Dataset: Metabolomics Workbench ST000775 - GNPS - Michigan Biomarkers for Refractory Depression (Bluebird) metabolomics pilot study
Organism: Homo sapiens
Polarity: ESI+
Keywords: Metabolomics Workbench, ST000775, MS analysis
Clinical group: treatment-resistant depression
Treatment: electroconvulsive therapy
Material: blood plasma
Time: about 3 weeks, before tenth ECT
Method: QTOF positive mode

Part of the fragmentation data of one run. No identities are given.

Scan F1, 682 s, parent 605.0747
217.018, 100 / 411.048, 85 / 605.076, 14

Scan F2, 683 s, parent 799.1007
411.048, 100 / 217.018, 60 / 605.072, 36 / 799.105, 18 / 587.064, 4

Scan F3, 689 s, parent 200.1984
98.976, 100 / 200.201, 86 / 140.002, 14 / 158.997, 9 / 114.092, 9 / 159.034, 8 / 54.988, 6 / 71.954, 4

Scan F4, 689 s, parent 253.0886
195.037, 100 / 116.969, 76 / 59.063, 43 / 253.089, 13 / 134.979, 6

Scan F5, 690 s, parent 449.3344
59.063, 100 / 195.039, 41 / 255.093, 21 / 254.090, 20 / 196.046, 20 / 373.053, 19 / 329.005, 13 / 197.037, 12 / 391.067, 11 / 368.339, 11 / 328.965, 10 / 116.970, 10 / 432.303, 10 / 232.987, 9 / 391.085, 8 / 389.033, 8 / 432.346, 7 / 141.113, 7 / 404.980, 6 / 255.001, 6 / 238.999, 6 / 362.890, 6

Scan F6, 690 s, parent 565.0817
371.054, 100 / 195.036, 26 / 329.007, 14 / 565.083, 9 / 310.993, 5

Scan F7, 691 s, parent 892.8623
892.857, 100 / 593.582, 92 / 619.600, 81 / 591.567, 38 / 875.846, 19 / 577.517, 10 / 605.550, 9 / 621.608, 6 / 857.713, 5 / 563.544, 5 / 647.636, 5

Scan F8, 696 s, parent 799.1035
411.046, 100 / 217.018, 54 / 605.071, 37 / 799.105, 19 / 587.063, 5

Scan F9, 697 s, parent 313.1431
149.022, 100 / 91.056, 86 / 205.092, 25 / 313.145, 22 / 226.987, 20 / 105.029, 16 / 295.086, 14 / 296.207, 13 / 269.027, 12 / 59.064, 11 / 269.043, 11 / 187.031, 10 / 239.067, 8 / 217.014, 6 / 193.009, 5 / 65.039, 5 / 164.918, 4

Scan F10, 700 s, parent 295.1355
237.084, 100 / 195.036, 100 / 116.968, 57 / 134.979, 6 / 196.040, 4 / 295.136, 4

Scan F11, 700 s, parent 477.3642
477.369, 100 / 417.057, 74 / 195.037, 58 / 59.063, 50 / 217.019, 33 / 372.991, 24 / 442.321, 18 / 283.143, 18 / 389.030, 17 / 223.024, 17 / 269.040, 16 / 372.937, 14 / 241.107, 12 / 356.998, 9 / 283.220, 9 / 232.985, 8 / 395.288, 8 / 116.970, 8 / 356.924, 8 / 313.013, 7 / 307.020, 7 / 345.095, 7

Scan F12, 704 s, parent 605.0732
217.018, 100 / 411.046, 90 / 605.079, 10

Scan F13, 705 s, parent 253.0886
195.037, 100 / 116.969, 79 / 59.063, 44 / 253.089, 11 / 134.979, 6

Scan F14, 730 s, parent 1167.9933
429.372, 100 / 1167.994, 93 / 445.367, 37 / 503.420, 5

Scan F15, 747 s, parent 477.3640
477.364, 100 / 417.053, 45 / 59.063, 30 / 195.036, 29 / 217.018, 19 / 460.290, 18 / 416.977, 14 / 223.026, 10 / 269.036, 8 / 283.217, 6 / 417.174, 6 / 241.104, 5 / 433.065, 5 / 372.944, 5 / 283.231, 5 / 356.959, 5 / 313.029, 4 / 283.162, 4 / 365.111, 4 / 116.967, 4 / 357.005, 3 / 395.271, 3

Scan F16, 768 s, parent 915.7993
915.810, 100 / 721.480, 19 / 59.063, 6 / 855.503, 2 / 253.090, 1 / 195.038, 1

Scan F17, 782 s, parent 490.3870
490.388, 100 / 100.113, 57 / 238.087, 56 / 237.083, 52 / 195.035, 44 / 196.040, 17 / 296.142, 10 / 432.116, 8 / 455.334, 7 / 116.966, 5 / 83.089, 4 / 295.141, 4 / 89.063, 4 / 429.987, 3 / 253.099, 3 / 455.366, 2 / 254.096, 2

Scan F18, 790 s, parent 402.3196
385.298, 100 / 256.965, 77 / 341.941, 55 / 385.330, 49 / 384.335, 37 / 344.077, 34 / 283.263, 31 / 385.238, 30 / 367.320, 30 / 342.096, 30 / 237.971, 29 / 281.964, 27 / 385.209, 27 / 59.063, 23 / 217.019, 21 / 128.953, 20 / 259.069, 20 / 344.115, 20 / 327.080, 18 / 239.002, 18 / 156.962, 18 / 290.074, 16

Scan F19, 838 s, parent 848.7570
848.765, 100 / 575.502, 27 / 549.489, 21 / 577.517, 15 / 551.500, 9 / 603.527, 4 / 831.734, 2

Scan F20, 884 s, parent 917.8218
917.824, 100 / 59.063, 6 / 840.492, 2 / 822.476, 2 / 835.662, 1 / 832.578, 1 / 857.548, 1 / 857.769, 1 / 852.557, 1

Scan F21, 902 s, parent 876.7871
876.797, 100 / 577.518, 51 / 603.534, 31 / 859.780, 3 / 579.530, 2 / 575.500, 2

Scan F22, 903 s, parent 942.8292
942.833, 100 / 882.580, 11 / 925.616, 5 / 659.017, 5 / 780.561, 5 / 760.799, 5 / 748.626, 5 / 59.062, 4 / 854.796, 4 / 820.902, 4 / 925.664, 3 / 882.758, 3 / 748.585, 3 / 939.809, 3 / 882.827, 3 / 748.544, 3 / 925.571, 2 / 175.093, 2 / 883.071, 2 / 823.066, 2 / 776.835, 2 / 742.732, 2

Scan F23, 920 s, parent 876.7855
876.797, 100 / 577.517, 54 / 603.533, 31 / 575.500, 3 / 602.525, 2 / 579.531, 2 / 576.502, 2

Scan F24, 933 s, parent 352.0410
232.984, 100 / 293.005, 67 / 148.889, 26 / 146.873, 20 / 250.993, 18 / 311.013, 10 / 232.919, 6 / 292.019, 6 / 195.036, 5

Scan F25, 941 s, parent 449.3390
449.341, 100 / 59.063, 71 / 195.035, 19 / 196.038, 8 / 232.981, 7 / 361.028, 7 / 387.089, 5 / 293.005, 5 / 389.025, 5 / 197.040, 5 / 238.996, 5 / 116.968, 5 / 272.976, 4 / 328.964, 4 / 388.972, 4 / 389.178, 4 / 255.091, 4 / 254.999, 4 / 263.021, 3 / 389.114, 3 / 217.017, 3 / 284.908, 3

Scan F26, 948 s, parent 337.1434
279.093, 100 / 59.063, 32 / 201.047, 19 / 277.027, 19 / 195.036, 15 / 232.974, 15 / 216.947, 11 / 238.087, 10 / 237.081, 10 / 217.015, 10 / 116.969, 8 / 196.040, 8 / 276.955, 5 / 143.118, 5 / 254.981, 4

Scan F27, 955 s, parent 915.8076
915.810, 100 / 721.492, 9 / 59.063, 5 / 721.579, 2 / 253.089, 1 / 830.578, 1

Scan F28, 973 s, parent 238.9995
239.000, 100 / 116.968, 64 / 197.042, 59 / 163.075, 36 / 117.972, 24 / 196.040, 20 / 105.034, 19 / 180.978, 13 / 80.949, 11 / 59.051, 7 / 88.937, 5 / 118.975, 5 / 195.035, 5 / 178.971, 3 / 77.040, 3 / 179.069, 3

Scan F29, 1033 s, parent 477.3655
417.055, 100 / 59.062, 84 / 416.969, 58 / 195.037, 46 / 345.094, 44 / 314.985, 37 / 356.924, 36 / 217.018, 35 / 365.111, 32 / 356.956, 29 / 372.938, 29 / 372.959, 26 / 433.033, 24 / 417.157, 23 / 398.972, 20 / 298.885, 20 / 259.064, 19 / 269.038, 19 / 223.024, 17 / 261.031, 17 / 283.146, 15 / 460.286, 15

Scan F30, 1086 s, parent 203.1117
101.009, 100 / 82.999, 97 / 143.055, 76 / 143.019, 28 / 111.005, 17 / 161.065, 16 / 142.036, 8 / 155.081, 7 / 161.028, 6 / 167.080, 6 / 185.090, 5 / 119.018, 5 / 173.108, 5 / 125.071, 5 / 102.968, 5

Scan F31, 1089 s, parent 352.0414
232.983, 100 / 293.005, 38 / 146.872, 34 / 293.018, 23 / 311.023, 19 / 148.888, 18 / 292.019, 10 / 250.996, 10

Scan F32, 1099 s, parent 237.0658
116.969, 100 / 195.036, 99 / 98.975, 35 / 158.997, 15 / 134.978, 9 / 159.033, 8 / 88.937, 6 / 114.951, 5 / 152.990, 4

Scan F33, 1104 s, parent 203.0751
101.009, 100 / 82.998, 78 / 143.020, 40 / 143.056, 39 / 143.038, 14 / 101.969, 11 / 185.086, 10 / 125.025, 8 / 83.996, 8 / 161.063, 8 / 161.032, 8 / 161.078, 6 / 102.967, 6 / 141.066, 4 / 140.078, 4 / 119.020, 4

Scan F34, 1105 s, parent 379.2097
214.954, 100 / 258.962, 38 / 256.965, 24 / 257.000, 13 / 196.944, 11 / 154.933, 11 / 275.010, 10 / 318.996, 9 / 172.944, 8 / 232.964, 6 / 257.969, 6

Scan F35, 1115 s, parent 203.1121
101.008, 100 / 82.998, 96 / 143.054, 81 / 203.113, 39 / 143.018, 23 / 143.037, 12 / 119.021, 12 / 155.079, 11 / 111.003, 10 / 161.064, 10 / 173.106, 9 / 96.070, 8 / 101.971, 8 / 185.088, 7 / 102.968, 7 / 125.071, 7 / 185.102, 5 / 125.030, 5 / 167.105, 5 / 84.003, 5 / 101.951, 5 / 167.081, 4

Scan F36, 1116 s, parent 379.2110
214.953, 100 / 258.960, 34 / 256.965, 24 / 257.001, 12 / 196.942, 11 / 154.932, 10 / 232.963, 8 / 172.942, 7 / 318.999, 7 / 275.010, 6 / 257.969, 6

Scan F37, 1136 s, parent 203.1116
101.009, 100 / 82.999, 95 / 143.055, 71 / 143.016, 35 / 167.081, 19 / 111.003, 17 / 161.068, 15 / 125.073, 13 / 185.095, 12 / 155.085, 11 / 119.023, 10 / 102.970, 10 / 101.951, 9 / 142.038, 8 / 101.973, 7 / 161.999, 6 / 95.057, 6 / 125.024, 6 / 173.108, 6 / 102.011, 5 / 185.045, 5 / 161.024, 5
